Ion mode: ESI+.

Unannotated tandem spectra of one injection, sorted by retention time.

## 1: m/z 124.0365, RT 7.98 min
Mass         height
83.0609      16.9
124.0355     100.0

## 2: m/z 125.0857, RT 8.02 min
Mass         height
83.0594      11.4
125.0854     100.0

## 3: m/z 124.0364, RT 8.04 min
Mass         height
96.0860      23.2
124.0383     100.0

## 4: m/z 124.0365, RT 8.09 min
Mass         height
106.0131     23.0
124.0371     100.0

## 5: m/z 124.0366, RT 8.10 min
Mass         height
97.0723      10.7
124.0355     100.0

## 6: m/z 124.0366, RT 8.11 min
Mass         height
83.0594      33.8
124.0368     100.0

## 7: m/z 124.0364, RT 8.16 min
Mass         height
83.0596      31.1
108.0399     30.0
124.0331     100.0

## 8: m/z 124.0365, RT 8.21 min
Mass         height
84.0454      6.6
85.0395      10.5
97.0093      9.7
124.0354     100.0

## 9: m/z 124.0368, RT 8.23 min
Mass         height
83.0573      25.2
84.0655      16.8
124.0405     100.0

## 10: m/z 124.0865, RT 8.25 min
Mass         height
123.0939     2.5
123.9631     2.0
124.0363     17.3
124.0878     100.0

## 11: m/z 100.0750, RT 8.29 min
Mass         height
97.0096      11.4
100.0755     100.0

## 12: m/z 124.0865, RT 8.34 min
Mass         height
96.0420      5.7
124.0868     100.0

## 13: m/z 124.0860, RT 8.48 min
Mass         height
83.0600      4.1
124.0859     100.0

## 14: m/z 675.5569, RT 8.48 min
Mass         height
135.1168     5.5
202.1683     5.5
229.1616     5.4
261.1875     6.7
265.2532     10.9
283.2638     23.1
339.2649     15.0
357.2807     100.0
358.2796     38.1
375.2892     6.5

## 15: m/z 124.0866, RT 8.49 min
Mass         height
83.0600      4.7
124.0859     100.0

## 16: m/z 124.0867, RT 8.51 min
Mass         height
83.0595      7.9
124.0865     100.0

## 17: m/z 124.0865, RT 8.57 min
Mass         height
123.0795     8.5
124.0375     27.0
124.0867     100.0

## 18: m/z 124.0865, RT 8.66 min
Mass         height
83.0640      8.1
124.0861     100.0

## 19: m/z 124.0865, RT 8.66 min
Mass         height
83.0586      3.8
124.0874     100.0

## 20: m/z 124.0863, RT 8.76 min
Mass         height
83.0573      1.7
124.0869     100.0

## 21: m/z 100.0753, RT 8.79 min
Mass         height
89.3189      5.4
100.0747     100.0

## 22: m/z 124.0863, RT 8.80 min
Mass         height
83.0599      5.1
124.0877     100.0

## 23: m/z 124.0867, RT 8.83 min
Mass         height
112.0365     1.3
124.0867     100.0

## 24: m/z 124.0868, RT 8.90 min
Mass         height
123.0895     12.2
124.0400     14.8
124.0868     100.0

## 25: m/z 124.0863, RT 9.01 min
Mass         height
84.0459      4.6
124.0859     100.0

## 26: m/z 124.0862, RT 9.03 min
Mass         height
123.0900     11.1
124.0363     12.6
124.0867     100.0
124.3320     1.9

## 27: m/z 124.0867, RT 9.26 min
Mass         height
97.0721      2.8
124.0863     100.0

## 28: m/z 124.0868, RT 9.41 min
Mass         height
123.0912     16.0
123.9547     3.4
124.0365     12.2
124.0860     100.0

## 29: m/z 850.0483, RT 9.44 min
Mass         height
183.9525     8.8
241.9771     7.2
245.9400     8.2
246.9187     8.4
299.9282     11.7
543.9542     9.6
675.9894     11.7
808.0046     100.0
809.0010     14.6
850.0374     10.5

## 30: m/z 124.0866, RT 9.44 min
Mass         height
83.0615      10.0
124.0869     100.0

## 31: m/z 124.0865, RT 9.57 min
Mass         height
97.0750      6.2
124.0869     100.0

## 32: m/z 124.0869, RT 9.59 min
Mass         height
83.0587      2.4
124.0864     100.0

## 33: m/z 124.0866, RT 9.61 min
Mass         height
123.0796     11.5
123.9499     1.7
124.0373     10.8
124.0868     100.0

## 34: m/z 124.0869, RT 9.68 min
Mass         height
83.0539      4.7
124.0867     100.0

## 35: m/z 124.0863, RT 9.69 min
Mass         height
107.0603     1.7
124.0863     100.0

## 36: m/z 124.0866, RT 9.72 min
Mass         height
84.0424      2.7
124.0858     100.0

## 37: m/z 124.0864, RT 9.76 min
Mass         height
106.0115     2.4
124.0866     100.0

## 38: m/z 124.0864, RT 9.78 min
Mass         height
123.0886     5.8
123.1184     2.5
124.0396     6.4
124.0858     100.0

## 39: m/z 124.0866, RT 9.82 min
Mass         height
83.0650      6.7
124.0882     100.0

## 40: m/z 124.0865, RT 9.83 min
Mass         height
83.0625      8.8
124.0861     100.0

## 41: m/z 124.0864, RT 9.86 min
Mass         height
123.0916     13.0
124.0327     11.8
124.0500     5.1
124.0862     100.0

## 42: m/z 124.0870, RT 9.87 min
Mass         height
123.0673     3.2
123.0910     9.5
123.1173     2.4
124.0363     15.3
124.0868     100.0

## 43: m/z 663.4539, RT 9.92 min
Mass         height
251.0487     25.5
327.0758     52.7
383.1420     50.9
439.2031     100.0
440.2050     24.9
495.2643     76.5
551.3326     27.1
607.3937     66.2
608.4006     26.3
663.4572     61.4

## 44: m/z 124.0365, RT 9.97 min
Mass         height
123.0896     24.2
123.1160     4.5
124.0347     13.4
124.0859     100.0

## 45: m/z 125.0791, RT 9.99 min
Mass         height
80.0456      4.3
83.0577      11.6
84.0545      5.2
99.0095      5.9
125.0825     100.0
